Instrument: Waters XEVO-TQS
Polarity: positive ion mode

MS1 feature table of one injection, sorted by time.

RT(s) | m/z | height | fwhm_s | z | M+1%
274 | 144.184 | 3.3e6 | 75 | - | -
274 | 198.935 | 3.2e6 | 47 | - | -
276 | 511.266 | 9.0e6 | 8 | - | -
276 | 221.860 | 4.5e6 | 53 | - | -
276 | 295.625 | 3.7e6 | 49 | - | -
276 | 281.410 | 3.6e6 | 112 | - | -
276 | 147.962 | 3.5e6 | 24 | - | -
276 | 222.500 | 3.3e6 | 43 | - | -
278 | 200.024 | 5.2e6 | 10 | - | -
278 | 222.180 | 5.2e6 | 24 | - | -
278 | 199.896 | 5.0e6 | 14 | - | -
278 | 200.216 | 4.7e6 | 14 | - | -
278 | 221.732 | 4.0e6 | 31 | - | -
278 | 150.139 | 3.8e6 | 31 | - | -
278 | 194.965 | 3.6e6 | 102 | - | -
278 | 87.828 | 3.6e6 | 137 | - | -
278 | 113.765 | 3.3e6 | 22 | - | -
278 | 195.093 | 3.3e6 | 20 | - | -
280 | 480.151 | 1.1e8 | 8 | - | -
280 | 480.086 | 1.1e8 | 8 | - | -
280 | 480.215 | 1.1e8 | 8 | - | -
280 | 480.022 | 1.1e8 | 8 | - | -
280 | 480.279 | 1.0e8 | 8 | - | -
280 | 480.343 | 1.0e8 | 10 | - | -
280 | 480.471 | 9.7e7 | 8 | - | -
280 | 479.894 | 9.7e7 | 10 | - | -
280 | 479.958 | 9.6e7 | 8 | - | -
280 | 480.407 | 9.2e7 | 10 | - | -
280 | 479.830 | 8.3e7 | 8 | - | -
280 | 480.535 | 8.2e7 | 8 | - | -
280 | 480.599 | 7.8e7 | 10 | - | -
280 | 480.791 | 7.6e7 | 8 | - | -
280 | 479.766 | 7.4e7 | 6 | - | -
280 | 480.727 | 7.3e7 | 8 | - | -
280 | 480.663 | 7.1e7 | 6 | - | -
280 | 480.855 | 6.3e7 | 6 | - | -
280 | 480.919 | 5.5e7 | 10 | - | -
280 | 479.702 | 5.0e7 | 6 | - | -
280 | 480.983 | 4.3e7 | 6 | - | -
280 | 498.333 | 4.2e7 | 12 | - | -
280 | 498.205 | 3.6e7 | 8 | - | -
280 | 481.175 | 3.6e7 | 6 | - | -
280 | 481.111 | 3.4e7 | 6 | - | -
280 | 498.397 | 3.4e7 | 10 | - | -
280 | 533.098 | 3.4e7 | 10 | - | -
280 | 481.367 | 3.3e7 | 6 | - | -
280 | 532.970 | 3.2e7 | 10 | - | -
280 | 533.226 | 3.1e7 | 10 | - | -
280 | 481.239 | 3.1e7 | 6 | - | -
280 | 533.290 | 3.0e7 | 10 | - | -
280 | 498.653 | 3.0e7 | 10 | - | -
280 | 533.482 | 3.0e7 | 10 | - | -
280 | 533.546 | 3.0e7 | 10 | - | -
280 | 533.354 | 2.9e7 | 10 | - | -
280 | 533.418 | 2.9e7 | 10 | - | -
280 | 481.495 | 2.9e7 | 6 | - | -
280 | 481.431 | 2.8e7 | 6 | - | -
280 | 498.781 | 2.8e7 | 10 | - | -
280 | 532.905 | 2.8e7 | 10 | - | -
280 | 481.559 | 2.7e7 | 6 | - | -
280 | 481.687 | 2.6e7 | 10 | - | -
280 | 497.757 | 2.6e7 | 10 | - | -
280 | 533.162 | 2.6e7 | 10 | - | -
280 | 533.738 | 2.6e7 | 10 | - | -
280 | 533.674 | 2.5e7 | 10 | - | -
280 | 532.842 | 2.5e7 | 10 | - | -
280 | 533.802 | 2.1e7 | 10 | - | -
280 | 462.096 | 2.1e7 | 8 | - | -
280 | 462.160 | 2.1e7 | 8 | - | -
280 | 462.288 | 2.1e7 | 6 | - | -
280 | 462.032 | 2.1e7 | 10 | - | -
280 | 462.224 | 2.0e7 | 8 | - | -
280 | 462.416 | 2.0e7 | 6 | - | -
280 | 462.352 | 2.0e7 | 6 | - | -
280 | 461.904 | 2.0e7 | 6 | - | -
280 | 462.480 | 1.9e7 | 10 | - | -
280 | 534.058 | 1.6e7 | 10 | - | -
280 | 463.696 | 6.2e6 | 10 | - | -
280 | 199.127 | 4.0e6 | 112 | - | -
280 | 222.052 | 4.0e6 | 71 | - | -
280 | 353.315 | 3.8e6 | 24 | - | -
280 | 122.026 | 3.7e6 | 10 | - | -
280 | 227.495 | 3.5e6 | 102 | - | -
280 | 147.578 | 3.4e6 | 22 | - | -
284 | 194.069 | 6.7e6 | 22 | - | -
284 | 194.261 | 5.6e6 | 16 | - | -
284 | 170.951 | 4.5e6 | 228 | - | -
284 | 234.538 | 3.1e6 | 51 | - | -
284 | 199.063 | 2.8e6 | 80 | - | -
287 | 194.325 | 6.4e6 | 43 | - | -
287 | 194.133 | 6.3e6 | 27 | - | -
287 | 193.941 | 5.7e6 | 24 | - | -
287 | 194.005 | 5.6e6 | 18 | - | -
287 | 161.090 | 4.5e6 | 63 | - | -
287 | 181.774 | 3.9e6 | 10 | - | -
287 | 195.029 | 3.2e6 | 39 | - | -
289 | 164.804 | 7.3e6 | 16 | - | -
289 | 165.124 | 6.7e6 | 16 | - | -
289 | 576.889 | 6.7e6 | 12 | - | -
289 | 161.026 | 5.3e6 | 27 | - | -
289 | 277.184 | 4.8e6 | 14 | - | -
289 | 170.887 | 4.6e6 | 31 | - | -
291 | 496.028 | 1.2e7 | 6 | - | -
291 | 496.092 | 1.1e7 | 14 | - | -
291 | 496.412 | 1.1e7 | 12 | - | -
291 | 496.477 | 1.1e7 | 6 | - | -
291 | 496.220 | 1.1e7 | 10 | - | -
291 | 496.284 | 1.1e7 | 6 | - | -
291 | 496.541 | 9.0e6 | 8 | - | -
291 | 495.964 | 8.8e6 | 12 | - | -
291 | 496.669 | 6.6e6 | 14 | - | -
291 | 144.184 | 5.1e6 | 10 | - | -
291 | 280.962 | 4.9e6 | 59 | - | -
291 | 234.987 | 4.3e6 | 20 | - | -
291 | 239.085 | 4.0e6 | 16 | - | -
291 | 177.611 | 3.7e6 | 96 | - | -
293 | 310.992 | 6.8e6 | 41 | - | -
293 | 311.312 | 6.4e6 | 31 | - | -
293 | 311.120 | 5.7e6 | 27 | - | -
293 | 311.184 | 5.2e6 | 39 | - | -
293 | 310.928 | 5.1e6 | 24 | - | -
293 | 311.376 | 5.0e6 | 20 | - | -
293 | 310.864 | 4.8e6 | 14 | - | -
293 | 236.716 | 4.8e6 | 20 | - | -
293 | 237.164 | 4.6e6 | 31 | - | -
293 | 251.123 | 3.7e6 | 12 | - | -
295 | 238.124 | 9.9e6 | 35 | - | -
295 | 238.188 | 7.1e6 | 47 | - | -
295 | 237.740 | 6.8e6 | 37 | - | -
295 | 238.252 | 6.7e6 | 57 | - | -
295 | 322.838 | 6.2e6 | 22 | - | -
295 | 311.056 | 6.1e6 | 18 | - | -
295 | 311.440 | 5.1e6 | 20 | - | -
295 | 238.380 | 5.0e6 | 16 | - | -
295 | 217.185 | 4.6e6 | 57 | - | -
295 | 236.908 | 4.3e6 | 16 | - | -
295 | 324.759 | 4.2e6 | 14 | - | -
295 | 310.736 | 4.1e6 | 16 | - | -
297 | 237.932 | 7.2e6 | 47 | - | -
297 | 177.675 | 6.2e6 | 57 | - | -
297 | 250.227 | 4.5e6 | 10 | - | -
297 | 324.566 | 4.5e6 | 10 | - | -
297 | 170.823 | 4.4e6 | 31 | - | -
297 | 217.121 | 4.1e6 | 45 | - | -
297 | 216.801 | 3.9e6 | 39 | - | -
297 | 250.419 | 3.7e6 | 8 | - | -
297 | 309.071 | 3.5e6 | 10 | - | -
299 | 280.706 | 6.4e6 | 45 | - | -
299 | 236.844 | 5.2e6 | 39 | - | -
299 | 249.906 | 5.2e6 | 8 | - | -
299 | 293.640 | 4.9e6 | 45 | - | -
299 | 171.016 | 4.5e6 | 228 | - | -
299 | 88.213 | 3.9e6 | 18 | - | -
299 | 324.887 | 3.4e6 | 24 | - | -
301 | 327.000 | 5.8e6 | 18 | - | -
301 | 171.144 | 5.5e6 | 53 | - | -
301 | 281.026 | 5.4e6 | 45 | - | -
301 | 322.774 | 4.6e6 | 35 | - | -
301 | 160.770 | 4.2e6 | 14 | - | -
301 | 216.929 | 4.0e6 | 22 | - | -
301 | 144.120 | 3.3e6 | 18 | - | -
303 | 236.459 | 1.2e7 | 77 | - | -
303 | 236.587 | 8.1e6 | 43 | - | -
303 | 284.932 | 7.0e6 | 12 | - | -
303 | 237.292 | 5.3e6 | 39 | - | -
303 | 281.090 | 5.1e6 | 51 | - | -
303 | 323.030 | 4.1e6 | 18 | - | -
305 | 464.016 | 2.2e7 | 8 | - | -
305 | 464.209 | 1.9e7 | 10 | - | -
305 | 464.337 | 1.9e7 | 8 | - | -
305 | 464.080 | 1.9e7 | 6 | - | -
305 | 464.273 | 1.8e7 | 6 | - | -
305 | 464.465 | 1.5e7 | 8 | - | -
305 | 464.721 | 1.5e7 | 8 | - | -
305 | 464.785 | 1.4e7 | 8 | - | -
305 | 464.593 | 1.4e7 | 8 | - | -
305 | 464.529 | 1.3e7 | 8 | - | -
305 | 464.657 | 1.2e7 | 14 | - | -
305 | 464.849 | 1.0e7 | 8 | - | -
305 | 337.244 | 8.6e6 | 39 | - | -
305 | 336.732 | 5.3e6 | 18 | - | -
305 | 311.248 | 4.9e6 | 29 | - | -
305 | 308.943 | 4.5e6 | 24 | - | -
305 | 267.323 | 4.1e6 | 24 | - | -
305 | 281.346 | 4.0e6 | 57 | - | -
307 | 479.766 | 8.8e7 | 10 | - | -
307 | 463.120 | 4.9e7 | 12 | - | -
307 | 463.760 | 3.3e7 | 10 | - | -
307 | 463.696 | 3.3e7 | 8 | - | -
307 | 463.824 | 3.3e7 | 8 | - | -
307 | 463.888 | 2.8e7 | 8 | - | -
307 | 463.952 | 2.4e7 | 8 | - | -
307 | 464.145 | 2.1e7 | 8 | - | -
307 | 464.401 | 1.8e7 | 12 | - | -
307 | 163.267 | 7.9e6 | 14 | - | -
307 | 336.988 | 7.6e6 | 27 | - | -
307 | 337.116 | 7.3e6 | 24 | - | -
307 | 336.924 | 7.2e6 | 24 | - | -
307 | 337.372 | 7.0e6 | 18 | - | -
307 | 337.180 | 6.7e6 | 18 | - | -
307 | 163.139 | 6.7e6 | 20 | - | -
307 | 337.052 | 6.4e6 | 29 | - | -
307 | 337.564 | 6.2e6 | 18 | - | -
307 | 337.436 | 6.1e6 | 20 | - | -
307 | 337.500 | 5.3e6 | 24 | - | -
307 | 233.322 | 4.6e6 | 31 | - | -
309 | 236.011 | 2.8e7 | 84 | - | -
309 | 235.819 | 2.8e7 | 82 | - | -
309 | 508.833 | 9.1e6 | 14 | - | -
309 | 235.307 | 7.8e6 | 22 | - | -
309 | 237.804 | 7.1e6 | 47 | - | -
309 | 236.780 | 5.2e6 | 29 | - | -
309 | 281.154 | 5.2e6 | 53 | - | -
309 | 227.495 | 5.2e6 | 22 | - | -
309 | 280.834 | 5.2e6 | 29 | - | -
309 | 237.036 | 4.5e6 | 29 | - | -
309 | 334.747 | 3.5e6 | 22 | - | -
311 | 181.133 | 4.8e7 | 6 | - | -
311 | 181.005 | 4.7e7 | 6 | - | -
311 | 181.069 | 4.6e7 | 6 | - | -
311 | 181.261 | 4.2e7 | 6 | - | -
311 | 181.197 | 4.2e7 | 6 | - | -
311 | 180.813 | 4.1e7 | 6 | - | -
311 | 180.877 | 3.9e7 | 6 | - | -
311 | 181.325 | 3.8e7 | 6 | - | -
311 | 180.941 | 3.7e7 | 6 | - | -
311 | 181.389 | 3.5e7 | 6 | - | -
311 | 182.030 | 9.2e6 | 22 | - | -
311 | 182.350 | 8.9e6 | 29 | - | -
311 | 182.094 | 8.0e6 | 86 | - | -
311 | 237.996 | 7.9e6 | 57 | - | -
311 | 181.966 | 7.9e6 | 24 | - | -
311 | 182.286 | 7.7e6 | 29 | - | -
311 | 181.902 | 7.4e6 | 49 | - | -
311 | 182.222 | 7.3e6 | 16 | - | -
311 | 237.548 | 6.0e6 | 51 | - | -
311 | 118.120 | 4.7e6 | 22 | - | -
311 | 171.400 | 4.4e6 | 53 | - | -
311 | 324.759 | 4.3e6 | 12 | - | -
311 | 217.057 | 3.8e6 | 27 | - | -
311 | 324.630 | 3.8e6 | 27 | - | -
313 | 182.158 | 7.2e6 | 31 | - | -
313 | 182.414 | 6.6e6 | 14 | - | -
313 | 163.331 | 6.2e6 | 14 | - | -
313 | 293.704 | 5.3e6 | 20 | - | -
313 | 293.640 | 4.5e6 | 12 | - | -
313 | 118.248 | 4.3e6 | 10 | - | -
315 | 235.883 | 3.2e7 | 69 | - | -
315 | 236.075 | 3.0e7 | 80 | - | -
315 | 236.203 | 3.0e7 | 80 | - | -
315 | 236.267 | 2.9e7 | 80 | - | -
315 | 235.691 | 2.4e7 | 86 | - | -
315 | 236.331 | 2.4e7 | 49 | - | -
315 | 236.395 | 1.7e7 | 67 | - | -
315 | 214.112 | 1.4e7 | 12 | - | -
315 | 236.651 | 1.0e7 | 16 | - | -
315 | 236.523 | 9.6e6 | 45 | - | -
315 | 237.484 | 7.1e6 | 47 | - | -
315 | 237.612 | 6.8e6 | 53 | - | -
315 | 236.716 | 5.6e6 | 12 | - | -
315 | 161.282 | 5.3e6 | 45 | - | -
315 | 117.864 | 4.6e6 | 8 | - | -
315 | 281.474 | 4.5e6 | 20 | - | -
317 | 236.139 | 3.0e7 | 75 | - | -
317 | 235.947 | 2.8e7 | 86 | - | -
317 | 235.755 | 2.4e7 | 82 | - | -
317 | 233.898 | 2.1e7 | 86 | - | -
317 | 596.287 | 2.1e7 | 6 | - | -
317 | 237.356 | 6.3e6 | 31 | - | -
317 | 238.316 | 5.9e6 | 47 | - | -
317 | 237.420 | 5.7e6 | 41 | - | -
317 | 171.208 | 4.7e6 | 16 | - | -
319 | 640.077 | 3.5e7 | 6 | - | -
319 | 74.379 | 4.9e6 | 14 | - | -
321 | 235.627 | 2.1e7 | 84 | - | -
321 | 335.003 | 9.3e6 | 16 | - | -
321 | 74.251 | 7.1e6 | 45 | - | -
321 | 335.323 | 7.0e6 | 14 | - | -
321 | 334.875 | 6.0e6 | 18 | - | -
323 | 295.049 | 3.5e7 | 14 | - | -
323 | 295.113 | 3.3e7 | 16 | - | -
323 | 295.369 | 3.3e7 | 12 | - | -
323 | 295.177 | 3.3e7 | 16 | - | -
323 | 294.729 | 2.6e7 | 14 | - | -
323 | 294.536 | 1.3e7 | 18 | - | -
323 | 295.689 | 1.2e7 | 31 | - | -
323 | 234.410 | 1.1e7 | 71 | - | -
323 | 296.201 | 8.7e6 | 10 | - | -
323 | 296.265 | 8.1e6 | 20 | - | -
323 | 178.188 | 7.7e6 | 112 | - | -
323 | 335.131 | 7.0e6 | 37 | - | -
323 | 227.175 | 6.8e6 | 39 | - | -
323 | 334.939 | 6.1e6 | 24 | - | -
323 | 294.472 | 5.7e6 | 16 | - | -
323 | 194.069 | 5.7e6 | 18 | - | -
323 | 336.860 | 5.6e6 | 29 | - | -
323 | 227.559 | 4.7e6 | 10 | - | -
325 | 295.241 | 3.9e7 | 12 | - | -
325 | 294.985 | 3.7e7 | 14 | - | -
325 | 294.857 | 3.5e7 | 14 | - | -
325 | 295.305 | 3.5e7 | 14 | - | -
325 | 294.921 | 3.4e7 | 14 | - | -
325 | 295.433 | 3.1e7 | 14 | - | -
325 | 294.792 | 3.0e7 | 14 | - | -
325 | 294.664 | 2.5e7 | 16 | - | -
325 | 295.561 | 2.4e7 | 14 | - | -
325 | 295.497 | 2.1e7 | 18 | - | -
325 | 294.600 | 1.9e7 | 16 | - | -
325 | 280.514 | 1.6e7 | 124 | - | -
325 | 295.625 | 1.5e7 | 16 | - | -
325 | 295.817 | 9.3e6 | 8 | - | -
325 | 295.753 | 9.3e6 | 12 | - | -
325 | 295.881 | 8.4e6 | 16 | - | -
325 | 278.401 | 8.2e6 | 47 | - | -
325 | 296.009 | 7.8e6 | 10 | - | -
325 | 194.261 | 6.2e6 | 43 | - | -
325 | 325.015 | 5.9e6 | 35 | - | -
325 | 281.410 | 5.8e6 | 41 | - | -
325 | 335.451 | 5.5e6 | 18 | - | -
327 | 219.234 | 2.0e7 | 16 | - | -
327 | 218.850 | 1.4e7 | 12 | - | -
327 | 218.786 | 1.4e7 | 8 | - | -
327 | 219.426 | 1.3e7 | 8 | - | -
327 | 281.026 | 8.5e6 | 10 | - | -
327 | 238.060 | 6.8e6 | 77 | - | -
327 | 178.444 | 6.5e6 | 102 | - | -
327 | 194.133 | 6.5e6 | 59 | - | -
327 | 177.739 | 6.4e6 | 108 | - | -
327 | 281.154 | 6.3e6 | 20 | - | -
329 | 233.578 | 1.9e7 | 84 | - | -
329 | 193.748 | 6.2e6 | 29 | - | -
329 | 280.770 | 6.2e6 | 61 | - | -
329 | 227.239 | 5.5e6 | 33 | - | -
329 | 360.615 | 5.0e6 | 18 | - | -
331 | 233.642 | 2.2e7 | 84 | - | -
331 | 233.834 | 2.1e7 | 88 | - | -
331 | 233.706 | 2.1e7 | 84 | - | -
331 | 148.923 | 1.7e7 | 8 | - | -
331 | 148.987 | 1.7e7 | 8 | - | -
331 | 149.115 | 1.5e7 | 18 | - | -
331 | 148.794 | 1.5e7 | 18 | - | -
331 | 148.859 | 1.5e7 | 20 | - | -
331 | 149.179 | 1.5e7 | 18 | - | -
331 | 149.243 | 1.3e7 | 22 | - | -
331 | 148.730 | 1.2e7 | 18 | - | -
331 | 149.307 | 1.2e7 | 16 | - | -
331 | 73.995 | 7.5e6 | 94 | - | -
333 | 233.770 | 2.1e7 | 82 | - | -
333 | 234.218 | 2.0e7 | 77 | - | -
333 | 235.499 | 1.7e7 | 77 | - | -
333 | 233.514 | 1.7e7 | 82 | - | -
333 | 235.435 | 1.2e7 | 80 | - | -
333 | 233.386 | 1.2e7 | 47 | - | -
335 | 234.154 | 2.2e7 | 65 | - | -
335 | 233.962 | 2.2e7 | 84 | - | -
335 | 233.450 | 1.7e7 | 80 | - | -
335 | 117.992 | 6.7e6 | 35 | - | -
335 | 193.941 | 6.3e6 | 14 | - | -
337 | 228.135 | 1.3e8 | 10 | - | -
337 | 227.815 | 1.3e8 | 8 | - | -
337 | 228.519 | 1.3e8 | 8 | - | -
337 | 250.098 | 1.3e8 | 8 | - | -
337 | 250.291 | 1.3e8 | 8 | - | -
337 | 250.227 | 1.3e8 | 8 | - | -
337 | 250.162 | 1.2e8 | 8 | - | -
337 | 250.355 | 1.2e8 | 8 | - | -
337 | 227.751 | 1.2e8 | 8 | - | -
337 | 228.583 | 1.2e8 | 8 | - | -
337 | 250.419 | 1.2e8 | 8 | - | -
337 | 249.970 | 1.2e8 | 8 | - | -
337 | 250.034 | 1.2e8 | 8 | - | -
337 | 249.906 | 1.2e8 | 8 | - | -
337 | 249.842 | 1.1e8 | 8 | - | -
337 | 250.483 | 1.1e8 | 8 | - | -
337 | 228.647 | 1.0e8 | 8 | - | -
337 | 250.547 | 1.0e8 | 8 | - | -
337 | 249.778 | 9.0e7 | 8 | - | -
337 | 249.714 | 8.5e7 | 8 | - | -
337 | 227.687 | 8.4e7 | 8 | - | -
337 | 250.611 | 7.6e7 | 8 | - | -
337 | 250.675 | 6.2e7 | 8 | - | -
337 | 228.711 | 6.2e7 | 8 | - | -
337 | 249.650 | 5.1e7 | 8 | - | -
337 | 228.775 | 5.1e7 | 8 | - | -
337 | 227.623 | 4.4e7 | 8 | - | -
337 | 229.096 | 3.9e7 | 8 | - | -
337 | 250.739 | 3.8e7 | 8 | - | -
337 | 229.032 | 3.7e7 | 8 | - | -
337 | 228.839 | 3.7e7 | 8 | - | -
337 | 229.224 | 3.6e7 | 8 | - | -
337 | 229.288 | 3.6e7 | 8 | - | -
337 | 228.903 | 3.5e7 | 8 | - | -
337 | 228.967 | 3.5e7 | 8 | - | -
337 | 229.480 | 3.5e7 | 8 | - | -
337 | 175.306 | 3.4e7 | 6 | - | -
337 | 175.178 | 3.3e7 | 6 | - | -
337 | 229.416 | 3.3e7 | 8 | - | -
337 | 229.160 | 3.2e7 | 8 | - | -
337 | 229.352 | 3.1e7 | 8 | - | -
337 | 250.803 | 3.0e7 | 8 | - | -
